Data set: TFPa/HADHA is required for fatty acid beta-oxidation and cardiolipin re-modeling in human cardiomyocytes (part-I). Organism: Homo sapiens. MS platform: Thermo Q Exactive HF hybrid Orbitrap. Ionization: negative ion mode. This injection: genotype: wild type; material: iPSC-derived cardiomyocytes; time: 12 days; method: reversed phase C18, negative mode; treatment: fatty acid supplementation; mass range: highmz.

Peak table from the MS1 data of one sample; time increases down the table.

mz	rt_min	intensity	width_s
1586.871	8.06	5.0e4	4
1659.957	8.06	4.4e4	5
1591.919	8.06	4.3e4	4
1574.899	8.06	3.9e4	5
1560.853	8.06	3.3e4	5
1655.908	8.06	3.0e4	2
1533.925	8.06	3.0e4	3
1379.992	8.06	2.8e4	3
1599.949	8.06	2.8e4	2
1605.945	8.06	2.7e4	2
1626.905	8.06	2.6e4	1
1711.912	8.06	2.5e4	2
1691.886	8.06	2.0e4	3
1725.941	8.06	1.9e4	2
1596.924	8.06	1.9e4	4
1680.949	8.06	1.7e4	3
1561.941	8.06	9.9e4	4
1557.942	8.06	8.6e4	5
1584.896	8.06	6.8e4	4
1644.944	8.06	5.4e4	4
1660.936	8.06	4.6e4	2
1637.904	8.06	4.6e4	4
1545.879	8.06	4.3e4	2
1550.937	8.06	3.6e4	5
1623.905	8.06	3.5e4	3
1663.914	8.06	3.1e4	3
1572.927	8.06	3.0e4	2
1669.908	8.06	2.9e4	2
1609.856	8.06	2.6e4	3
1612.871	8.06	2.6e4	2
1683.935	8.06	2.6e4	4
1677.920	8.06	2.5e4	2
1639.906	8.06	2.5e4	3
1484.922	8.06	2.4e4	1
1596.945	8.06	2.0e4	2
1695.872	8.06	2.0e4	2
1666.910	8.06	2.0e4	3
1714.903	8.06	2.0e4	3
1491.438	8.06	1.9e4	1
1478.977	8.06	1.7e4	2
1718.887	8.06	1.7e4	3
1615.903	8.06	2.8e4	3
1673.923	8.07	2.5e4	1
1740.956	8.07	1.9e4	2
1571.945	8.07	7.7e4	2
1587.889	8.07	5.9e4	4
1595.934	8.07	4.8e4	4
1524.883	8.07	3.3e4	4
1632.912	8.07	2.0e4	2
1593.924	8.07	1.1e5	4
1459.902	8.07	8.5e4	4
1472.184	8.07	7.3e4	4
1509.922	8.07	6.8e4	5
1651.942	8.07	6.2e4	4
1598.936	8.07	5.4e4	4
1501.992	8.07	4.1e4	4
1675.924	8.07	4.1e4	2
1589.900	8.07	3.9e4	4
1544.866	8.07	3.5e4	3
1683.918	8.07	3.4e4	2
1483.921	8.07	3.0e4	4
1679.948	8.07	2.9e4	2
1546.883	8.07	2.7e4	2
1713.919	8.07	2.5e4	2
1538.895	8.07	2.3e4	1
1628.894	8.07	2.3e4	1
1719.905	8.07	2.2e4	5
1279.997	8.07	2.1e4	5
1541.906	8.07	5.5e4	4
1514.927	8.07	3.0e4	3
1705.907	8.07	2.4e4	4
1655.898	8.08	2.3e4	2
1664.912	8.08	1.7e4	2
1607.940	8.08	1.3e5	4
1504.885	8.08	1.0e5	4
1601.920	8.08	9.9e4	4
1594.926	8.08	8.6e4	4
1658.956	8.08	7.6e4	2
1460.906	8.08	7.4e4	4
1583.893	8.08	6.2e4	4
1510.923	8.08	5.9e4	5
1676.923	8.08	4.4e4	4
1563.949	8.08	4.4e4	4
1662.917	8.08	3.9e4	2
1638.918	8.08	3.8e4	2
1630.917	8.08	3.7e4	2
1534.925	8.08	3.0e4	1
1692.898	8.08	2.9e4	2
1645.944	8.08	2.8e4	2
1620.980	8.08	2.6e4	4
1690.941	8.08	2.5e4	3
1667.896	8.08	2.4e4	2
1670.907	8.08	2.2e4	2
1515.928	8.09	1.2e5	4
1421.742	8.09	1.1e5	4
1472.748	8.09	6.1e4	4
1508.931	8.09	5.6e4	3
1588.902	8.09	5.0e4	4
1423.747	8.09	4.1e4	3
1421.683	8.09	3.4e4	3
1665.899	8.09	3.2e4	1
1627.894	8.09	3.1e4	2
1624.908	8.09	3.7e4	3
1422.157	8.10	1.2e5	4
1505.889	8.10	6.2e4	4
1643.944	8.10	4.8e4	4
1466.431	8.10	4.1e4	3
1422.215	8.10	3.9e4	4
1548.916	8.10	8.5e4	4
1590.895	8.10	2.9e4	2
1611.905	8.11	3.7e4	4
1556.936	8.11	1.0e5	6
1568.929	8.11	4.4e4	5
1620.933	8.12	1.1e5	2
1573.923	8.12	6.9e4	2
1522.882	8.12	4.7e4	3
1454.432	8.12	7.4e4	2
1635.954	8.12	7.1e4	2
1595.977	8.12	6.9e4	1
1614.915	8.12	6.2e4	2
1763.227	8.12	5.9e4	1
1382.966	8.13	1.2e5	4
1517.670	8.13	1.1e5	2
1459.942	8.15	1.1e5	2
1459.449	8.15	1.4e5	4
1419.924	8.15	1.3e5	3
1531.969	8.15	6.5e4	2
1517.645	8.16	1.3e5	2
1383.904	8.16	1.1e5	3
1518.729	8.16	1.1e5	4
1390.893	8.16	1.0e5	3
1476.915	8.16	1.0e5	2
1519.811	8.16	6.8e4	1
1470.456	8.16	9.2e4	4
1404.918	8.17	8.9e4	2
1563.895	8.17	1.0e5	3
1524.987	8.17	4.6e4	4
1395.928	8.18	6.2e4	9
1488.925	8.18	1.0e5	3
1621.949	8.18	8.5e4	3
1391.897	8.18	7.8e4	1
1531.908	8.19	1.2e5	3
1509.936	8.19	7.7e4	3
1570.885	8.19	6.9e4	3
1540.949	8.19	6.9e4	1
1763.227	8.19	6.7e4	2
1433.926	8.19	6.6e4	2
1522.881	8.19	6.0e4	3
1469.441	8.19	4.5e4	1
1521.875	8.19	3.7e4	1
1500.981	8.20	1.2e5	2
1520.961	8.20	1.1e5	7
1629.935	8.20	8.8e4	3
1595.978	8.20	8.2e4	3
1565.899	8.20	2.7e4	1
1567.923	8.20	1.0e5	2
1605.897	8.20	6.0e4	1
1384.004	8.21	3.9e4	2
1559.919	8.21	3.9e4	1
1709.930	8.21	3.8e4	1
1613.915	8.21	8.8e4	2
1548.913	8.21	8.1e4	1
1571.885	8.21	4.0e4	2
1411.958	8.21	4.0e4	3
1701.941	8.21	3.7e4	2
1606.920	8.21	3.6e4	2
1609.906	8.21	1.0e5	2
1612.881	8.21	6.7e4	7
1630.924	8.21	3.9e4	2
1604.907	8.21	3.8e4	2
1510.942	8.21	3.5e4	2
1652.915	8.21	4.5e4	2
1589.901	8.21	4.3e4	2
1649.914	8.21	4.1e4	2
1586.865	8.21	3.1e4	2
1464.258	8.21	3.1e4	2
1574.937	8.22	1.1e5	5
1695.906	8.22	2.8e4	3
1479.972	8.22	2.8e4	1
1688.923	8.22	2.4e4	1
1585.869	8.23	4.1e4	2
1632.910	8.24	3.2e4	6
1410.949	8.24	6.6e4	5
1661.977	8.24	4.6e4	1
1480.445	8.24	3.9e4	4
1658.920	8.24	2.8e4	5
1431.933	8.24	2.6e4	5
1514.938	8.24	2.2e4	4
1742.974	8.24	2.1e4	2
1709.926	8.25	2.0e4	2
1733.910	8.25	2.0e4	2
1740.922	8.25	1.8e4	2
1573.944	8.25	1.2e5	6
1646.956	8.25	8.3e4	4
1473.759	8.25	8.1e4	4
1512.939	8.25	8.0e4	5
1409.953	8.25	7.7e4	5
1576.913	8.25	6.3e4	6
1593.934	8.25	5.9e4	5
1345.918	8.25	3.1e4	4
1585.943	8.25	2.9e4	1
1603.940	8.25	2.8e4	4
1683.944	8.25	2.5e4	2
1698.880	8.25	2.3e4	2
1731.925	8.25	2.2e4	2
1600.950	8.25	8.6e4	5
1637.927	8.25	7.2e4	7
1631.913	8.25	4.1e4	5
1641.923	8.25	4.0e4	6
1590.920	8.25	3.4e4	2
1718.926	8.25	2.8e4	5
1496.740	8.25	2.7e4	4
1592.916	8.25	2.5e4	2
1494.460	8.25	2.0e4	3
1565.959	8.26	7.3e4	5
1713.934	8.26	2.6e4	2
1706.902	8.26	1.9e4	1
1645.953	8.26	9.8e4	5
1635.930	8.26	9.0e4	5
1613.881	8.26	5.9e4	5
1667.930	8.26	3.4e4	4
1682.956	8.26	2.8e4	4
1717.919	8.26	2.7e4	1
1735.946	8.26	2.4e4	3
1720.907	8.26	2.3e4	2
1586.941	8.26	2.0e4	1
1701.929	8.26	1.9e4	3
1659.975	8.27	1.3e5	5
1653.954	8.27	9.9e4	4
1511.936	8.27	8.8e4	5
1599.949	8.27	8.4e4	5
1474.202	8.27	7.7e4	3
1662.945	8.27	6.5e4	2
1638.904	8.27	6.4e4	5
1575.911	8.27	6.4e4	4
1535.956	8.27	4.8e4	7
1675.941	8.27	4.2e4	5
1621.992	8.27	4.1e4	4
1493.452	8.27	3.9e4	3
1657.920	8.27	3.9e4	5
1727.962	8.27	3.1e4	1
1595.891	8.27	3.1e4	5
1648.947	8.27	2.8e4	2
1695.894	8.27	2.8e4	3
1591.926	8.27	2.5e4	4
1642.924	8.27	2.3e4	2
1765.930	8.27	1.9e4	4
1559.961	8.27	1.2e5	5
1601.955	8.27	6.0e4	5
1513.939	8.27	5.2e4	4
1594.943	8.27	4.8e4	5
1615.897	8.27	4.0e4	6
1346.920	8.27	3.1e4	3
1714.929	8.27	2.1e4	1
1497.188	8.27	2.0e4	4
1685.937	8.27	2.0e4	4
1689.893	8.27	1.8e4	2
1622.994	8.27	3.7e4	5
1729.956	8.27	1.8e4	3
1744.932	8.28	2.1e4	2
1547.983	8.29	1.7e4	5
1696.875	8.29	1.9e4	5
1598.903	8.29	2.5e4	2
1449.184	8.29	1.9e4	2
1681.951	8.30	3.3e4	3
1624.914	8.30	1.9e4	1
1493.453	8.30	1.8e4	1
1457.947	8.30	1.2e5	4
1460.338	8.30	7.4e4	3
1486.355	8.30	7.0e4	3
1469.368	8.30	5.2e4	3
1459.336	8.30	4.5e4	3
1545.969	8.30	4.3e4	7
1475.156	8.30	3.6e4	2
1741.970	8.30	3.3e4	1
1684.937	8.30	2.6e4	4
1722.935	8.30	2.5e4	1
1693.899	8.30	2.3e4	2
1475.335	8.30	2.0e4	2
1473.371	8.30	4.7e4	3
1393.914	8.30	4.5e4	5
1610.918	8.30	2.6e4	1
1527.015	8.30	2.2e4	3
1651.901	8.30	2.0e4	4
1712.918	8.30	1.9e4	2
1603.957	8.30	2.1e4	1
1596.903	8.30	2.1e4	2
1372.937	8.31	1.2e5	7
1546.972	8.31	4.0e4	3
1570.891	8.31	1.8e4	2
1745.941	8.31	1.7e4	2
1296.877	8.32	1.7e4	5
1294.870	8.33	4.1e4	7
1269.856	8.33	2.8e4	6
1268.854	8.35	3.2e4	6
1589.978	8.35	2.0e4	2
1442.918	8.36	1.9e4	6
1462.989	8.37	7.3e4	7
1401.962	8.37	4.5e4	5
1483.962	8.37	4.0e4	5
1686.992	8.37	3.8e4	4
1477.891	8.37	3.7e4	5
1590.980	8.37	2.5e4	3
1595.911	8.37	2.2e4	1
1672.969	8.37	2.2e4	6
1642.922	8.37	2.1e4	1
1479.891	8.37	2.0e4	5
1501.177	8.37	1.9e4	2
1441.914	8.38	1.9e4	6
1604.986	8.39	1.1e5	7
1461.984	8.39	9.8e4	6
1606.960	8.39	8.6e4	6
1583.946	8.39	6.3e4	5
1662.947	8.39	5.7e4	4
1478.894	8.39	3.3e4	4
1680.973	8.39	2.8e4	7
1647.968	8.39	2.5e4	2
1727.956	8.39	2.5e4	2
1717.929	8.39	2.4e4	2
1671.974	8.39	2.1e4	4
1569.913	8.39	2.0e4	2
1720.907	8.39	1.8e4	2
1500.221	8.39	1.8e4	4
1741.958	8.39	1.7e4	4
1564.957	8.39	7.2e4	5
1654.957	8.39	4.7e4	5
1665.932	8.39	3.4e4	5
1668.920	8.39	1.9e4	1
1594.940	8.40	2.8e4	4
1744.930	8.41	2.0e4	1
1517.945	8.41	9.8e4	4
1659.974	8.41	9.0e4	3
1645.956	8.41	4.5e4	4
1475.205	8.41	3.8e4	3
1484.968	8.41	3.4e4	6
1485.944	8.41	2.7e4	2
1717.918	8.41	2.7e4	2
1621.988	8.41	2.1e4	3
1676.940	8.41	2.0e4	4
1735.944	8.41	2.0e4	1
1746.934	8.41	1.7e4	2
1603.982	8.41	1.1e5	7
1571.955	8.41	9.6e4	4
1467.928	8.41	9.6e4	5
1563.955	8.41	8.7e4	5
1508.936	8.41	8.1e4	4
1478.995	8.41	8.1e4	4
1548.998	8.41	4.1e4	1
1664.926	8.41	3.6e4	5
1667.924	8.41	3.3e4	4
1590.955	8.41	3.2e4	3
1625.959	8.41	3.0e4	6
1681.961	8.41	3.0e4	4
1547.895	8.41	2.4e4	2
1687.977	8.41	2.2e4	3
1713.932	8.41	2.2e4	4
1630.919	8.41	2.2e4	1
1707.929	8.41	2.1e4	2
1268.853	8.41	2.0e4	2
1561.865	8.41	1.9e4	1
1513.934	8.42	9.5e4	4
1559.960	8.42	6.6e4	5
1335.343	8.42	3.2e4	3
1694.914	8.42	2.6e4	2
1671.957	8.42	2.1e4	1
1279.998	8.42	2.1e4	9
1609.959	8.42	9.2e4	3
1428.980	8.42	7.3e4	5
1607.960	8.42	6.1e4	8
1595.935	8.42	5.9e4	4
1543.959	8.42	5.4e4	7
1598.974	8.42	5.3e4	5
1663.943	8.42	4.3e4	5
1474.199	8.42	4.2e4	5
1593.935	8.42	3.3e4	4
1677.939	8.42	3.0e4	3
1721.916	8.42	2.7e4	2
1350.359	8.42	2.3e4	3
1486.941	8.42	2.1e4	2
1549.923	8.42	5.9e4	2
1679.968	8.42	4.4e4	6
1565.964	8.42	4.3e4	3
1461.908	8.42	3.4e4	2
1658.933	8.42	3.3e4	3
1685.973	8.42	2.6e4	4
1585.904	8.43	3.2e4	2
1468.449	8.44	2.3e4	3
1693.926	8.44	2.2e4	2
1611.922	8.44	8.1e4	3
1424.173	8.44	5.9e4	3
1653.949	8.44	5.7e4	5
1423.759	8.44	4.8e4	3
1588.881	8.44	4.3e4	3
1546.892	8.44	3.6e4	1
1633.942	8.44	3.3e4	3
1652.936	8.44	3.0e4	1
1640.938	8.44	3.5e4	1
1614.906	8.45	5.8e4	2
1622.956	8.45	1.3e5	4
1597.977	8.45	8.3e4	6
